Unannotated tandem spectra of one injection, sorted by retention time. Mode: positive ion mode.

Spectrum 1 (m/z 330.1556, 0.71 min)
Peak  M/Z  Relative intensity
1  145.1176  29
2  162.0253  6
3  175.2247  7
4  186.0828  100
5  207.2643  34
6  211.0384  11
7  238.2523  6
8  242.1867  6
9  244.9304  50
10  252.7651  17
11  254.1022  7
12  255.2077  10
13  258.0609  43
14  269.7932  39
15  271.0100  25
16  272.2337  25
17  288.7026  14
18  294.0298  7
19  300.0901  9
20  311.2569  10
21  312.3280  51
22  313.2003  54

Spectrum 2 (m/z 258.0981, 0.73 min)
Peak  M/Z  Relative intensity
1  81.9467  10
2  109.1010  9
3  112.1272  7
4  159.0132  11
5  160.1650  5
6  168.1515  22
7  172.8496  13
8  176.0179  9
9  180.0312  6
10  183.0826  23
11  187.2256  10
12  194.2361  9
13  198.1340  46
14  212.1018  8
15  214.9547  12
16  216.0626  77
17  216.8615  22
18  226.2886  18
19  228.1108  24
20  238.1184  10
21  240.2230  94
22  241.2331  100

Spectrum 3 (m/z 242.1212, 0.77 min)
Peak  M/Z  Relative intensity
1  81.0790  34
2  124.9195  21
3  127.9470  7
4  156.8984  28
5  164.0100  9
6  168.1225  6
7  184.9694  13
8  197.8523  23
9  198.8538  7
10  200.0533  41
11  201.0403  10
12  206.0862  7
13  221.0063  10
14  221.9853  6
15  222.8410  8
16  224.1490  100
17  225.1553  44
18  227.1715  7
19  229.0349  6

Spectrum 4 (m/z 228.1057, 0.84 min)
Peak  M/Z  Relative intensity
1  88.0833  8
2  112.0609  8
3  121.0784  5
4  155.1423  8
5  156.1184  6
6  165.0558  28
7  169.1523  10
8  170.0960  16
9  175.2039  29
10  186.1255  14
11  188.0946  6
12  192.0880  12
13  204.8695  7
14  209.0923  6
15  210.1844  100
16  211.0730  83

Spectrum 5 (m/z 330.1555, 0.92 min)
Peak  M/Z  Relative intensity
1  107.9876  7
2  145.0951  28
3  147.0194  7
4  186.0776  100
5  207.0977  29
6  211.2323  16
7  218.9398  9
8  238.2057  18
9  244.9148  69
10  248.1755  12
11  248.8690  7
12  252.3004  15
13  259.0795  7
14  270.1597  23
15  270.9521  20
16  272.0641  20
17  289.0863  7
18  293.8786  16
19  295.2755  9
20  311.2918  10
21  312.3359  51
22  313.2761  58

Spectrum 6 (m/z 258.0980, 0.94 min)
Peak  M/Z  Relative intensity
1  90.0856  6
2  97.0790  5
3  126.0010  6
4  163.0089  6
5  172.8870  20
6  174.0058  5
7  184.2194  7
8  186.1151  11
9  199.1842  11
10  200.1737  8
11  214.1211  14
12  215.0222  6
13  216.1998  4
14  217.0102  7
15  223.0653  6
16  226.1056  14
17  231.0592  16
18  240.1755  34
19  241.3027  100

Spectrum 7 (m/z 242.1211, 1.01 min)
Peak  M/Z  Relative intensity
1  81.0494  22
2  98.9535  9
3  123.8546  4
4  156.9197  8
5  168.0694  6
6  169.0306  4
7  182.0603  82
8  183.0420  25
9  184.0173  17
10  185.1410  10
11  189.0744  25
12  195.8467  4
13  198.1638  12
14  201.0500  29
15  207.0345  4
16  219.8539  15
17  220.8182  4
18  225.2033  51
19  233.1421  8
20  242.1215  100

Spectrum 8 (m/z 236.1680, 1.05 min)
Peak  M/Z  Relative intensity
1  104.0614  100
2  159.1081  6
3  171.1238  11
4  218.1132  15

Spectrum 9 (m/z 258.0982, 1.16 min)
Peak  M/Z  Relative intensity
1  59.0039  8
2  81.1130  17
3  83.0818  7
4  89.1071  10
5  90.1124  26
6  172.9703  12
7  180.2053  8
8  181.1792  12
9  186.0400  35
10  199.1348  10
11  200.1426  7
12  209.0590  6
13  212.2002  18
14  216.1133  29
15  216.9799  7
16  217.8526  14
17  222.1992  18
18  223.2107  31
19  228.0165  7
20  230.2670  12
21  240.1314  100
22  241.1539  100

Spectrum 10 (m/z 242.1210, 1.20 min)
Peak  M/Z  Relative intensity
1  81.0078  37
2  82.9901  4
3  98.1005  5
4  122.0189  7
5  157.0937  43
6  164.9718  19
7  169.8805  10
8  182.0453  70
9  183.0779  25
10  197.1105  5
11  198.1343  8
12  199.0447  5
13  200.0614  18
14  200.9762  10
15  206.2203  14
16  206.8792  6
17  214.0873  12
18  217.0901  8
19  224.0529  100
20  225.0800  58

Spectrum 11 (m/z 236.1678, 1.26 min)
Peak  M/Z  Relative intensity
1  104.0603  100
2  159.1692  10
3  171.2120  11
4  218.1603  21

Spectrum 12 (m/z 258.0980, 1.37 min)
Peak  M/Z  Relative intensity
1  111.1205  26
2  138.1444  13
3  158.0958  13
4  165.1353  22
5  166.1996  15
6  168.1822  7
7  172.9692  34
8  175.0242  14
9  186.1673  43
10  197.9946  19
11  199.1233  27
12  199.9604  24
13  213.2056  8
14  214.7638  7
15  215.9503  69
16  216.8067  25
17  220.1494  6
18  223.1205  29
19  239.0172  9
20  240.1867  100
21  241.0591  89
22  242.2430  10

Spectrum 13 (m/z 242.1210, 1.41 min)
Peak  M/Z  Relative intensity
1  80.9996  43
2  84.0838  4
3  137.9611  8
4  139.1741  9
5  153.0434  16
6  153.9193  20
7  176.1320  11
8  182.1974  62
9  183.1719  17
10  197.7817  8
11  199.1708  7
12  199.9828  7
13  201.0217  23
14  206.0295  6
15  207.0340  9
16  214.9191  14
17  217.1861  5
18  224.2255  100
19  225.2552  19

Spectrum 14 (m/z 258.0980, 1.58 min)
Peak  M/Z  Relative intensity
1  123.1561  19
2  141.1564  28
3  152.0531  16
4  158.0717  9
5  166.1610  11
6  171.9737  25
7  185.9523  21
8  198.1250  65
9  198.8700  14
10  200.1125  31
11  201.1904  9
12  212.1765  37
13  215.0222  29
14  216.0652  10
15  216.9699  36
16  223.0247  33
17  226.1136  12
18  229.1974  9
19  235.0594  11
20  237.2824  17
21  240.1900  100
22  241.1794  91

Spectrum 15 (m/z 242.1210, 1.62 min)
Peak  M/Z  Relative intensity
1  81.0693  31
2  88.0953  5
3  141.1570  6
4  145.0078  25
5  157.0430  23
6  182.0891  22
7  183.0351  18
8  184.0598  27
9  196.2425  48
10  198.1776  18
11  200.1684  31
12  206.1266  17
13  207.0288  11
14  213.9890  12
15  224.2329  100
16  227.2182  9

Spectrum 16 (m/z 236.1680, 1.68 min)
Peak  M/Z  Relative intensity
1  104.0883  100
2  159.0219  5
3  171.1922  12
4  218.1948  17

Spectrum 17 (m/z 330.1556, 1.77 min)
Peak  M/Z  Relative intensity
1  125.9124  1
2  145.1574  4
3  185.9954  14
4  199.1663  1
5  207.0880  5
6  210.9839  1
7  244.9577  3
8  258.0575  2
9  269.1594  1
10  269.9889  3
11  270.9810  3
12  271.9513  2
13  273.9734  1
14  286.0574  2
15  288.0771  1
16  288.9732  2
17  294.1857  1
18  311.1859  2
19  312.1828  9
20  313.1772  4
21  328.0312  1
22  330.1522  100

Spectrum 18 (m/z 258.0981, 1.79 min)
Peak  M/Z  Relative intensity
1  58.9944  7
2  83.0707  31
3  134.0896  7
4  156.1493  13
5  157.1578  22
6  159.0635  16
7  172.9560  4
8  184.0345  5
9  198.0596  25
10  199.0501  51
11  200.9747  23
12  202.1962  20
13  212.1921  14
14  213.1614  9
15  215.0691  18
16  216.1248  7
17  216.8577  18
18  225.2756  6
19  232.8990  6
20  240.1238  70
21  241.1879  100
22  249.0770  8

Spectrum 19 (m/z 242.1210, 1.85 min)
Peak  M/Z  Relative intensity
1  81.0337  25
2  85.0847  13
3  108.0614  4
4  114.1204  7
5  137.0859  7
6  142.1802  43
7  151.9977  5
8  156.9221  19
9  170.1790  12
10  182.0061  71
11  183.1958  13
12  185.0139  7
13  198.2185  25
14  200.1496  55
15  201.9728  7
16  207.1779  22
17  214.9753  11
18  218.1769  23
19  224.1223  100
20  225.2810  38

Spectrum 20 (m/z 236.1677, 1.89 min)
Peak  M/Z  Relative intensity
1  104.0696  100
2  159.1252  7
3  171.1177  14
4  218.1138  19

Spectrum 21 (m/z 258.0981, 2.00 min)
Peak  M/Z  Relative intensity
1  80.9635  16
2  98.9066  7
3  113.0630  14
4  127.9833  9
5  136.1668  14
6  143.0784  14
7  166.1608  9
8  174.0054  9
9  196.8599  7
10  198.9724  22
11  200.0797  21
12  205.0763  9
13  215.0824  13
14  216.0052  16
15  216.9592  18
16  217.9770  16
17  222.2411  17
18  223.1192  23
19  234.0970  7
20  240.1593  100
21  241.1246  96
22  242.1207  20

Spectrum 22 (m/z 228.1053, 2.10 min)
Peak  M/Z  Relative intensity
1  97.1015  5
2  126.0999  7
3  127.1175  4
4  151.1899  6
5  166.1418  8
6  168.2113  13
7  170.1335  11
8  193.2334  92
9  200.0959  22
10  200.8974  12
11  210.1621  77
12  211.1776  100

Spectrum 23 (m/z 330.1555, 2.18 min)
Peak  M/Z  Relative intensity
1  145.1425  1
2  186.0911  8
3  198.0759  1
4  207.1625  4
5  220.1620  1
6  229.9404  1
7  242.1386  3
8  251.2311  2
9  254.1511  2
10  258.1072  2
11  259.2122  1
12  268.2606  4
13  270.0581  3
14  270.8123  1
15  272.3201  2
16  284.2267  1
17  295.1824  2
18  298.1216  3
19  311.2123  1
20  312.1245  13
21  313.0706  10
22  330.1595  100

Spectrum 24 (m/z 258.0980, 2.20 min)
Peak  M/Z  Relative intensity
1  104.1062  29
2  114.1064  5
3  132.0773  8
4  147.0335  5
5  151.0504  4
6  183.0930  20
7  186.1582  5
8  198.1127  6
9  211.1101  7
10  212.1579  8
11  213.1151  7
12  214.0774  6
13  216.8968  6
14  222.1156  5
15  223.1099  10
16  226.1580  22
17  230.0285  10
18  239.1524  20
19  240.0694  100
20  241.0753  54

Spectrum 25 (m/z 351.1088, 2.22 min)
Peak  M/Z  Relative intensity
1  115.0939  17
2  117.0730  4
3  133.1056  6
4  143.0890  17
5  144.0660  7
6  162.1107  5
7  163.1169  8
8  164.1233  6
9  171.1204  100
10  172.1236  16
11  191.0903  9
12  192.0964  16
13  193.1017  9
14  205.1060  4
15  210.1288  7
16  211.1361  7
17  218.1559  6
18  304.1681  5
19  305.1772  6

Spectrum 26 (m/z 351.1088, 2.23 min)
Peak  M/Z  Relative intensity
1  144.1260  5
2  171.1068  59
3  172.1890  11
4  210.1137  31
5  211.1539  23
6  218.0997  47
7  219.1483  11
8  231.1136  5
9  291.2088  8
10  292.1380  6
11  293.0247  29
12  303.2750  11
13  304.2676  9
14  305.1969  13
15  307.0840  5
16  315.1457  8
17  316.1048  5
18  319.2364  17
19  331.1665  20
20  332.1898  53
21  333.1349  100
22  334.1383  12

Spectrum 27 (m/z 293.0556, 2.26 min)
Peak  M/Z  Relative intensity
1  197.1521  40
2  215.1080  100
3  243.0538  15
4  261.0207  88
5  275.0323  55

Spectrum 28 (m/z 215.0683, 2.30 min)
Peak  M/Z  Relative intensity
1  71.0528  6
2  83.0453  18
3  97.0065  11
4  101.0181  24
5  119.0058  100
6  165.0083  10

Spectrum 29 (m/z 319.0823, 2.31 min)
Peak  M/Z  Relative intensity
1  133.1431  15
2  163.1641  26
3  172.0443  25
4  173.1012  13
5  177.1911  35
6  199.2195  35
7  221.2121  29
8  226.1305  14
9  259.1082  23
10  261.1698  16
11  265.0560  13
12  271.1962  54
13  272.1447  31
14  273.2430  17
15  277.1717  17
16  283.2562  13
17  286.3137  64
18  287.2788  30
19  299.0817  24
20  300.1968  100
21  301.1909  99
22  302.2105  62

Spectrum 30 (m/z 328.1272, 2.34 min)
Peak  M/Z  Relative intensity
1  113.9938  67
2  133.1530  20
3  134.0267  11
4  145.9302  5
5  166.0838  7
6  177.1930  17
7  178.1580  6
8  194.0722  5
9  195.9016  11
10  209.9980  6
11  215.1293  6
12  222.0718  5
13  265.8782  6
14  268.1505  21
15  270.1157  5
16  282.9952  17
17  284.3478  4
18  285.1876  68
19  293.2985  9
20  296.1227  16
21  310.1785  41
22  311.1941  100

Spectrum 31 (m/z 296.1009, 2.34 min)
Peak  M/Z  Relative intensity
1  114.0584  69
2  133.1227  9
3  150.0386  100
4  177.1356  5
5  186.0365  5
6  193.1019  6
7  194.1072  5
8  200.2052  6
9  210.1378  5
10  218.0761  14
11  221.2380  12
12  233.1380  5
13  236.1473  12
14  238.0865  5
15  243.2843  13
16  250.2398  9
17  252.1996  5
18  253.2229  11
19  264.1257  38
20  278.0717  61
21  279.1674  25
22  280.0019  4

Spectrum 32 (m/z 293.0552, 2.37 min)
Peak  M/Z  Relative intensity
1  197.0382  42
2  215.0616  100
3  243.0244  14
4  260.9838  100
5  274.9984  58

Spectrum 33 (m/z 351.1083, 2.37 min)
Peak  M/Z  Relative intensity
1  115.9381  16
2  129.0515  12
3  130.0025  14
4  171.1676  88
5  189.2069  12
6  193.0494  20
7  210.2251  32
8  212.1027  16
9  218.0974  100
10  239.0895  27
11  290.1848  30
12  291.2816  35
13  293.1313  59
14  303.3018  23
15  304.2802  16
16  305.3263  23
17  308.8244  64
18  313.6926  14
19  318.1664  26
20  319.2488  76
21  329.3464  13
22  333.2444  96

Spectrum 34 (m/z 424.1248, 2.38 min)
Peak  M/Z  Relative intensity
1  114.0021  5
2  132.0027  100
3  210.1947  5
4  293.0032  6
5  311.2257  5
6  366.1532  11
7  392.1810  7
8  406.1761  11
9  407.3155  10
10  415.3152  49

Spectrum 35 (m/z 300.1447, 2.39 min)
Peak  M/Z  Relative intensity
1  114.0071  6
2  132.1446  8
3  166.1474  4
4  236.2566  9
5  237.1406  7
6  240.2391  5
7  257.2248  4
8  268.1088  18
9  269.1350  5
10  282.2079  26
11  283.1329  100

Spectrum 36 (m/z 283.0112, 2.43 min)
Peak  M/Z  Relative intensity
1  89.0584  60
2  133.0353  81
3  150.0422  27
4  151.1475  18
5  173.1773  7
6  177.1594  100
7  195.1593  12
8  221.1794  10
9  222.9853  9
10  239.1396  16
11  251.1410  9
12  265.1747  41
13  266.0641  73

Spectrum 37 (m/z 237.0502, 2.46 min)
Peak  M/Z  Relative intensity
1  118.9217  11
2  204.9932  100

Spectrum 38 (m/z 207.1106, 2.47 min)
Peak  M/Z  Relative intensity
1  81.0072  38
2  104.8975  26
3  119.1023  28
4  123.1648  33
5  131.1711  17
6  142.9632  87
7  163.1710  26
8  174.8626  36
9  177.9830  29
10  179.1752  21
11  189.2032  100

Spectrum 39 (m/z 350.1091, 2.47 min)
Peak  M/Z  Relative intensity
1  136.0219  15
2  237.0688  100

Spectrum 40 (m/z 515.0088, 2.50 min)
Peak  M/Z  Relative intensity
1  104.9923  33
2  186.9958  100
3  268.9990  51

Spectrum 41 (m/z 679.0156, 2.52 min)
Peak  M/Z  Relative intensity
1  104.9922  10
2  186.9958  47
3  268.9989  100

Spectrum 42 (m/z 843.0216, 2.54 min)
Peak  M/Z  Relative intensity
1  514.9028  20
2  596.8825  6
3  678.8767  100
4  760.8788  41

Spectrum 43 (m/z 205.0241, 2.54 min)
Peak  M/Z  Relative intensity
1  123.0541  27
2  131.1207  71
3  145.0128  5
4  149.1843  25
5  162.1224  8
6  163.1181  9
7  168.8178  6
8  172.1038  100
9  173.1198  24
10  187.1274  15

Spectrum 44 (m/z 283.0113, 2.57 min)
Peak  M/Z  Relative intensity
1  81.0770  5
2  108.9497  6
3  114.0641  16
4  115.9056  4
5  133.0391  52
6  153.0904  5
7  169.1544  7
8  173.0208  5
9  177.1536  100
10  195.0860  14
11  201.0234  18
12  206.0543  14
13  206.9579  8
14  208.0734  43
15  221.1001  8
16  223.1521  18
17  237.1218  10
18  240.2467  4
19  248.0464  8
20  251.1900  20
21  263.1722  5
22  265.3180  75

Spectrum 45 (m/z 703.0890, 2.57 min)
Peak  M/Z  Relative intensity
1  350.9931  68
2  382.9709  100
3  538.9409  7
4  620.9365  10

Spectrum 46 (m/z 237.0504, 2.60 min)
Peak  M/Z  Relative intensity
1  104.0227  6
2  119.0146  19
3  141.0422  5
4  159.1295  6
5  162.1123  10
6  173.0245  5
7  177.1206  6
8  204.9906  100
9  219.1116  9

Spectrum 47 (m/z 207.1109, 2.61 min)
Peak  M/Z  Relative intensity
1  60.9033  11
2  123.0872  7
3  131.1248  33
4  149.1785  10
5  163.1636  10
6  165.1502  100
7  168.0650  7
8  175.0476  5
9  179.0368  45
10  190.2119  7

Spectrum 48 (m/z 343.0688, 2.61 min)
Peak  M/Z  Relative intensity
1  138.0406  11
2  196.9764  5
3  198.0589  76
4  211.0682  7
5  261.1089  8
6  268.1418  9
7  301.0251  23
8  311.0166  100

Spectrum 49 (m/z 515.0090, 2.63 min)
Peak  M/Z  Relative intensity
1  104.9923  33
2  186.9958  100
3  268.9991  48

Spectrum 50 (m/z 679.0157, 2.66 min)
Peak  M/Z  Relative intensity
1  104.9923  11
2  186.9959  48
3  268.9991  100

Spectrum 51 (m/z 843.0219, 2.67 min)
Peak  M/Z  Relative intensity
1  514.9613  20
2  596.9635  7
3  678.9600  100
4  760.9935  37

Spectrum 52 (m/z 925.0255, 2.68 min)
Peak  M/Z  Relative intensity
1  596.8705  11
2  678.8954  9
3  760.9207  100
4  842.9142  82

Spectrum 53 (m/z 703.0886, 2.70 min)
Peak  M/Z  Relative intensity
1  350.9713  67
2  382.9420  100
3  538.9238  21
4  620.9626  29

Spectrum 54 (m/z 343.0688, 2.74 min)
Peak  M/Z  Relative intensity
1  138.0245  9
2  197.1465  4
3  198.0326  36
4  211.1302  6
5  255.0111  4
6  261.1143  5
7  268.0984  5
8  300.9547  7
9  310.9975  100

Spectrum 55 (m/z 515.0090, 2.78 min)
Peak  M/Z  Relative intensity
1  104.9923  33
2  186.9957  100
3  268.9988  46

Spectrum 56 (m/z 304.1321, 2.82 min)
Peak  M/Z  Relative intensity
1  132.9994  3
2  172.2039  5
3  207.0396  2
4  222.1446  4
5  244.2816  2
6  261.2551  2
7  267.1791  1
8  271.2047  4
9  272.1509  30
10  272.7638  2
11  286.1521  7
12  287.2473  4
13  304.1291  100

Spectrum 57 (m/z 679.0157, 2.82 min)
Peak  M/Z  Relative intensity
1  104.9922  12
2  128.9537  5
3  186.9958  49
4  268.9990  100

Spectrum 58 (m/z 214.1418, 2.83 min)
Peak  M/Z  Relative intensity
1  86.0949  7
2  97.0767  5
3  120.1234  11
4  138.1362  13
5  149.0264  15
6  150.1158  55
7  158.0818  34
8  168.2037  18
9  169.0525  10
10  171.1668  9
11  179.1207  12
12  181.2000  14
13  182.1143  6
14  185.2368  56
15  186.1796  12
16  195.2410  10
17  196.1670  100
18  200.1870  11

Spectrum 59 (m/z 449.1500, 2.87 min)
Peak  M/Z  Relative intensity
1  260.9931  8
2  337.0245  57
3  393.0873  100
4  449.1488  12

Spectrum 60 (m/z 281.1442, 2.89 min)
Peak  M/Z  Relative intensity
1  205.0862  16
2  206.0880  17
3  220.1103  10
4  221.0955  18
5  248.1489  51
6  249.0815  100
7  263.1793  5

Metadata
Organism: Homo sapiens
Acquired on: LTQ Velos ETD
Method: lipidomics LC-MS/MS positive mode
Material: cerebrospinal fluid
Clinical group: reference population (no known metabolic disease)
Dataset: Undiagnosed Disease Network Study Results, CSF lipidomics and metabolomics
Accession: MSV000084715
